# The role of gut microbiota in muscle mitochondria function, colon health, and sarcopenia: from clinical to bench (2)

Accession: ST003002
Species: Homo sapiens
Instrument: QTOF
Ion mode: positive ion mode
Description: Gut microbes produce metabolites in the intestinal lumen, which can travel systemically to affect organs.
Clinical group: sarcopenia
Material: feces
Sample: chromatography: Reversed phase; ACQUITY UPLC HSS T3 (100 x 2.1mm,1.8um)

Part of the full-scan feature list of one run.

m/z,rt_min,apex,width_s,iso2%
351.214,9.89,3.3e2,17,-
94.041,9.90,4.5e2,28,-
501.355,9.90,2.4e2,4,-
529.889,9.91,5.9e2,146,-
457.290,9.91,3.6e2,4,-
346.271,9.93,9.5e2,3,-
89.060,9.93,2.8e2,4,-
466.233,9.95,5.7e2,3,-
482.404,9.95,3.0e2,12,-
553.279,9.97,3.3e2,2,-
285.123,9.97,2.8e2,4,-
454.389,9.98,7.6e2,11,-
546.352,9.98,1.1e3,6,-
646.276,9.98,3.1e2,4,-
688.519,10.00,5.0e2,7,-
644.493,10.01,8.0e2,8,-
455.391,10.01,2.5e2,5,-
605.422,10.06,3.4e2,4,-
229.141,10.07,3.0e2,3,-
321.239,10.08,7.1e2,4,-
746.523,10.08,4.9e2,3,-
281.247,10.08,4.1e2,3,-
589.301,10.09,7.7e2,6,-
561.397,10.10,4.8e2,6,-
207.158,10.10,3.3e2,5,-
466.233,10.11,8.4e2,5,-
303.170,10.11,2.9e2,5,-
702.498,10.12,8.6e2,4,-
285.123,10.12,4.1e2,5,-
570.456,10.12,3.3e2,18,-
473.344,10.13,1.1e3,7,-
517.370,10.13,8.1e2,6,-
663.430,10.13,4.3e2,2,-
688.519,10.13,3.4e2,4,-
445.331,10.14,5.4e2,11,-
385.346,10.15,5.6e2,54,-
158.964,10.15,3.6e2,14,-
619.402,10.16,5.5e2,2,-
469.392,10.16,5.2e2,9,-
485.322,10.16,4.4e2,9,-
570.420,10.17,9.8e2,3,-
305.245,10.17,5.6e2,36,-
341.266,10.17,3.7e2,5,-
570.915,10.17,2.6e2,6,-
408.376,10.18,3.4e2,2,-
89.060,10.19,4.3e2,12,-
239.148,10.19,3.2e2,5,-
501.354,10.20,1.2e3,4,-
385.292,10.20,9.0e2,6,-
423.362,10.20,4.3e2,3,-
195.122,10.20,3.4e2,5,-
363.310,10.20,3.2e2,3,-
380.336,10.21,9.8e2,6,-
443.350,10.22,3.8e2,2,-
336.312,10.22,3.5e2,6,-
461.362,10.22,4.2e2,4,-
419.279,10.23,4.3e2,7,-
466.232,10.26,3.4e2,2,-
557.291,10.26,3.2e2,2,-
574.318,10.27,9.5e2,3,-
207.159,10.27,3.4e2,5,-
579.274,10.27,3.1e2,3,-
588.293,10.28,8.8e2,4,-
158.964,10.29,3.6e2,11,-
694.140,10.34,2.4e2,4,-
436.342,10.35,6.8e2,3,-
469.328,10.35,5.0e2,4,-
336.324,10.35,4.4e2,3,-
441.261,10.39,7.5e2,4,-
403.284,10.39,3.8e2,2,-
229.141,10.39,3.6e2,15,-
588.293,10.41,1.3e3,3,-
600.416,10.43,1.3e3,12,-
319.224,10.45,2.9e2,4,-
616.411,10.46,4.2e2,3,-
601.420,10.47,5.5e2,12,-
223.206,10.47,5.8e2,4,-
746.561,10.47,4.4e2,8,-
537.248,10.47,3.1e2,3,-
89.060,10.49,2.6e2,3,-
444.347,10.50,3.8e2,5,-
533.254,10.51,5.3e2,3,-
229.140,10.52,3.2e2,5,-
570.916,10.52,3.2e2,4,-
617.474,10.54,5.2e2,48,-
356.316,10.54,4.1e2,2,-
427.303,10.56,5.7e2,3,-
702.534,10.58,8.4e2,9,-
663.462,10.58,4.0e2,9,-
158.964,10.58,3.6e2,11,-
374.303,10.61,4.1e2,4,-
575.412,10.62,9.1e2,8,-
352.320,10.62,6.0e2,4,-
659.512,10.62,5.6e2,8,-
94.041,10.63,4.5e2,107,-
607.290,10.64,4.0e2,6,-
279.232,10.66,3.7e2,19,-
617.418,10.66,3.1e2,4,-
283.175,10.68,3.9e2,8,-
557.451,10.68,2.8e2,5,-
207.158,10.68,2.8e2,6,-
531.386,10.70,1.2e3,10,-
602.432,10.70,8.7e2,3,-
821.551,10.70,5.8e2,3,-
327.202,10.71,3.1e2,5,-
660.292,10.72,6.9e2,16,-
195.122,10.73,6.4e2,12,-
239.149,10.73,6.3e2,11,-
540.392,10.73,4.6e2,11,-
133.086,10.73,2.4e2,4,-
151.096,10.74,5.6e2,14,-
89.060,10.75,3.9e2,15,-
429.374,10.75,3.2e2,2,-
459.346,10.76,3.6e2,11,-
335.258,10.77,5.9e2,3,-
317.247,10.77,5.4e2,3,-
805.557,10.77,4.2e2,3,-
395.356,10.79,6.8e2,11,-
355.282,10.79,6.2e2,9,-
377.326,10.79,6.2e2,8,-
661.294,10.79,2.8e2,10,-
350.326,10.80,7.3e2,9,-
584.262,10.85,1.0e3,11,-
557.451,10.86,2.4e2,2,-
414.300,10.86,3.6e2,3,-
207.159,10.86,2.6e2,5,-
617.417,10.87,3.8e2,5,-
435.289,10.88,1.3e3,3,-
181.123,10.88,7.5e2,4,-
615.403,10.89,5.1e2,5,-
618.426,10.89,4.7e2,7,-
616.410,10.90,5.2e2,5,-
445.366,10.93,3.1e2,4,-
531.273,10.94,1.3e3,3,-
548.299,10.94,6.5e2,3,-
163.133,10.96,4.2e2,10,-
659.285,10.98,5.0e2,2,-
654.331,10.99,1.1e3,3,-
457.349,10.99,6.2e2,4,-
637.304,10.99,6.1e2,3,-
429.333,11.00,6.0e2,18,-
575.466,11.01,6.4e2,15,-
279.232,11.01,4.5e2,20,-
427.356,11.01,3.0e2,7,-
557.453,11.01,4.3e2,14,-
158.964,11.01,3.3e2,10,-
618.426,11.02,3.6e2,5,-
597.448,11.03,7.3e2,13,-
599.409,11.04,1.3e3,4,-
548.241,11.04,1.2e3,3,-
435.289,11.04,7.7e2,3,-
428.316,11.04,5.3e2,2,-
599.460,11.04,2.8e2,2,-
549.246,11.05,8.2e2,3,-
615.404,11.05,4.8e2,8,-
617.417,11.06,3.9e2,5,-
616.409,11.06,6.0e2,5,-
598.451,11.06,3.2e2,6,-
716.550,11.09,3.9e2,9,-
598.400,11.09,3.6e2,3,-
673.525,11.09,2.6e2,6,-
663.454,11.11,3.3e2,17,-
369.297,11.13,6.8e2,3,-
672.524,11.13,6.7e2,11,-
585.475,11.14,6.1e2,11,-
399.307,11.14,3.7e2,8,-
425.375,11.14,3.6e2,2,-
427.356,11.14,3.1e2,3,-
181.123,11.15,1.1e3,4,-
435.289,11.15,4.5e2,4,-
529.889,11.15,2.9e2,6,-
469.329,11.15,2.6e2,3,-
589.427,11.16,3.4e2,9,-
628.498,11.19,1.2e3,11,-
297.279,11.21,9.4e2,3,-
89.060,11.21,3.2e2,8,-
417.299,11.21,2.7e2,2,-
239.148,11.21,4.5e2,11,-
151.096,11.21,3.7e2,13,-
195.122,11.21,3.7e2,13,-
536.277,11.24,5.2e2,2,-
502.379,11.24,3.0e2,3,-
541.450,11.25,6.9e2,13,-
545.401,11.25,5.3e2,10,-
364.342,11.25,4.2e2,10,-
497.424,11.26,7.0e2,10,-
87.044,11.26,6.9e2,27,-
602.425,11.26,3.4e2,3,-
501.375,11.27,8.4e2,11,-
582.244,11.27,6.4e2,7,-
581.238,11.28,8.8e2,6,-
299.139,11.28,5.4e2,6,-
592.396,11.28,3.3e2,6,-
458.352,11.29,4.0e2,10,-
435.289,11.30,4.2e2,5,-
413.324,11.30,9.7e2,11,-
575.464,11.31,3.1e2,3,-
391.341,11.31,2.6e2,4,-
469.328,11.34,9.2e2,6,-
89.060,11.34,3.0e2,3,-
399.306,11.36,2.8e2,5,-
107.967,11.37,3.7e2,29,-
158.964,11.39,3.5e2,14,-
185.115,11.40,1.1e3,27,-
583.253,11.40,4.2e2,13,-
591.259,11.41,9.4e2,3,-
226.180,11.41,3.6e2,2,-
616.411,11.41,3.4e2,4,-
205.143,11.42,3.2e2,19,-
592.266,11.46,1.1e3,5,-
328.321,11.46,7.2e2,3,-
600.466,11.52,3.1e2,16,-
447.347,11.53,3.0e2,3,-
165.091,11.55,5.5e2,3,-
425.304,11.55,5.2e2,6,-
447.286,11.55,5.1e2,5,-
226.180,11.55,3.8e2,2,-
617.474,11.55,3.3e2,6,-
597.448,11.55,3.1e2,4,-
663.453,11.56,4.4e2,27,-
675.676,11.56,4.3e2,4,-
228.196,11.56,3.8e2,3,-
430.332,11.56,3.1e2,2,-
585.267,11.57,4.1e2,4,-
501.376,11.60,2.5e2,2,-
538.385,11.60,2.4e2,3,-
455.313,11.60,9.6e2,6,-
415.320,11.60,7.1e2,15,-
418.342,11.60,3.6e2,3,-
512.415,11.60,3.0e2,10,-
430.331,11.62,2.5e2,2,-
107.967,11.66,3.4e2,8,-
529.889,11.68,3.1e2,26,-
279.232,11.69,2.3e2,3,-
396.347,11.70,3.5e2,3,-
583.254,11.71,4.5e2,5,-
619.489,11.72,3.1e2,5,-
584.259,11.74,3.6e2,6,-
429.334,11.75,5.6e2,5,-
600.466,11.79,2.7e2,6,-
593.273,11.82,3.9e2,2,-
431.351,11.83,2.5e2,3,-
496.419,11.86,3.2e2,5,-
487.360,11.86,3.0e2,6,-
600.415,11.89,2.8e2,3,-
87.044,11.89,4.3e2,17,-
429.335,11.91,7.3e2,10,-
588.293,11.94,8.1e2,9,-
529.890,12.04,1.2e3,4,-
570.915,12.04,7.5e2,4,-
101.071,12.04,4.1e2,2,-
600.415,12.04,3.8e2,4,-
469.328,12.05,1.1e3,13,-
130.159,12.05,5.3e2,21,-
158.964,12.05,4.3e2,38,-
413.323,12.05,3.1e2,3,-
229.140,12.06,4.4e2,7,-
80.948,12.07,1.1e3,2,-
381.297,12.07,6.0e2,2,-
487.360,12.07,3.5e2,5,-
271.973,12.08,1.0e3,2,-
457.350,12.08,3.2e2,2,-
244.954,12.09,6.7e2,2,-
184.889,12.09,6.2e2,3,-
404.993,12.13,1.3e3,1,-
278.955,12.13,8.5e2,2,-
82.998,12.14,1.0e3,2,-
480.979,12.14,9.4e2,2,-
141.040,12.14,6.0e2,2,-
126.022,12.14,5.7e2,2,-
282.014,12.14,1.2e3,2,-
556.964,12.14,1.2e3,2,-
578.959,12.14,6.5e2,8,-
354.941,12.15,7.6e2,10,-
315.007,12.16,1.3e3,5,-
457.283,12.16,7.2e2,5,-
812.931,12.16,4.5e2,2,-
514.929,12.16,3.3e2,6,-
418.946,12.17,8.2e2,4,-
187.064,12.17,7.3e2,10,-
199.001,12.17,6.8e2,6,-
315.964,12.17,6.7e2,6,-
175.028,12.17,6.6e2,8,-
434.922,12.17,5.1e2,4,-
345.054,12.17,4.9e2,4,-
576.935,12.17,4.6e2,2,-
512.930,12.17,4.4e2,4,-
159.970,12.18,1.3e3,8,-
158.997,12.18,1.2e3,13,-
276.933,12.18,1.2e3,5,-
590.915,12.18,6.5e2,3,-
102.969,12.18,5.1e2,15,-
100.957,12.18,3.5e2,5,-
333.018,12.18,2.9e2,3,-
532.926,12.19,3.5e2,4,-
374.938,12.20,6.0e2,10,-
278.955,12.24,4.1e2,10,-
356.940,12.24,6.7e2,9,-
216.950,12.26,3.3e2,10,-
344.984,12.29,5.9e2,9,-
502.972,12.29,2.9e2,6,-
104.993,12.36,1.2e3,10,-
272.937,12.37,3.7e2,2,-
87.044,12.39,8.2e2,16,-
74.932,12.39,6.0e2,4,-
115.958,12.39,4.5e2,3,-
89.060,12.40,4.5e2,16,-
80.948,12.41,4.9e2,6,-
205.143,12.42,4.0e2,13,-
130.159,12.42,3.5e2,7,-
107.070,12.44,6.8e2,12,-
104.993,12.49,7.2e2,14,-
338.967,12.50,4.7e2,8,-
262.981,12.50,4.0e2,5,-
86.061,12.50,3.0e2,6,-
107.967,12.59,4.5e2,18,-
159.992,12.59,4.1e2,23,-
175.028,12.59,3.6e2,12,-
272.936,12.59,3.2e2,11,-
74.932,12.62,3.5e2,3,-
187.064,12.63,4.4e2,15,-
102.969,12.63,3.4e2,12,-
86.061,12.63,3.0e2,7,-
124.024,12.64,1.0e3,15,-
159.970,12.65,2.3e2,4,-
70.958,12.66,2.4e2,4,-
218.974,12.73,4.2e2,12,-
194.963,12.76,3.8e2,26,-
142.938,12.83,5.0e2,20,-
115.959,12.84,2.8e2,4,-
87.938,12.88,6.2e2,28,-
144.982,12.93,9.6e2,36,-
81.938,12.94,3.3e2,4,-
115.957,12.94,2.9e2,2,-
116.437,12.97,5.3e2,28,-
146.978,13.00,5.2e2,63,-
218.974,13.00,3.4e2,5,-
90.936,13.02,4.1e2,31,-
128.951,13.02,2.6e2,4,-
115.959,13.03,2.9e2,5,-
158.937,13.04,3.5e2,3,-
78.023,13.06,4.4e2,8,-
130.966,13.13,3.6e2,28,-
56.966,13.14,3.4e2,8,-
99.924,13.15,3.5e2,8,-
234.890,13.16,3.6e2,38,-
85.944,13.16,3.6e2,9,-
100.957,13.17,3.8e2,32,-
104.958,13.17,2.8e2,3,-
86.061,13.21,2.9e2,4,-
71.930,13.22,3.8e2,5,-
259.939,13.24,2.5e2,5,-
81.938,13.27,2.7e2,12,-
170.982,13.31,2.6e2,7,-
85.944,13.32,2.7e2,10,-
142.938,13.32,2.7e2,4,-
67.936,13.34,2.5e2,3,-
118.910,13.36,2.7e2,9,-
74.932,13.37,3.5e2,26,-
116.437,13.39,2.6e2,4,-
61.527,13.40,4.4e2,13,-
159.032,13.40,2.9e2,5,-
99.924,13.40,2.9e2,7,-
55.935,13.41,3.7e2,11,-
194.962,13.46,2.8e2,6,-
71.930,13.47,2.8e2,3,-
126.999,13.49,3.4e2,17,-
86.061,13.51,3.9e2,11,-
170.982,13.53,3.1e2,6,-
245.891,13.54,2.7e2,2,-
131.974,13.58,4.1e2,25,-
233.004,13.60,3.4e2,28,-
101.009,13.62,3.7e2,5,-
148.976,13.62,3.1e2,5,-
100.974,13.63,3.6e2,15,-
130.966,13.65,3.8e2,21,-
126.999,13.65,3.6e2,8,-
61.527,13.67,3.6e2,22,-
80.948,13.67,2.9e2,8,-
99.924,13.71,3.2e2,13,-
148.976,13.71,2.8e2,6,-
240.987,13.71,2.4e2,3,-
175.965,13.74,2.9e2,6,-
86.061,13.78,4.0e2,9,-
245.891,13.78,2.7e2,5,-
116.928,13.79,3.2e2,33,-
240.987,13.80,3.4e2,5,-
184.045,13.81,3.5e2,14,-
55.935,13.82,3.0e2,7,-
183.953,13.84,3.3e2,19,-
194.962,13.84,2.7e2,5,-
86.061,13.85,2.8e2,4,-
100.957,13.86,3.1e2,21,-
234.890,13.86,2.9e2,6,-
80.948,13.91,2.9e2,4,-
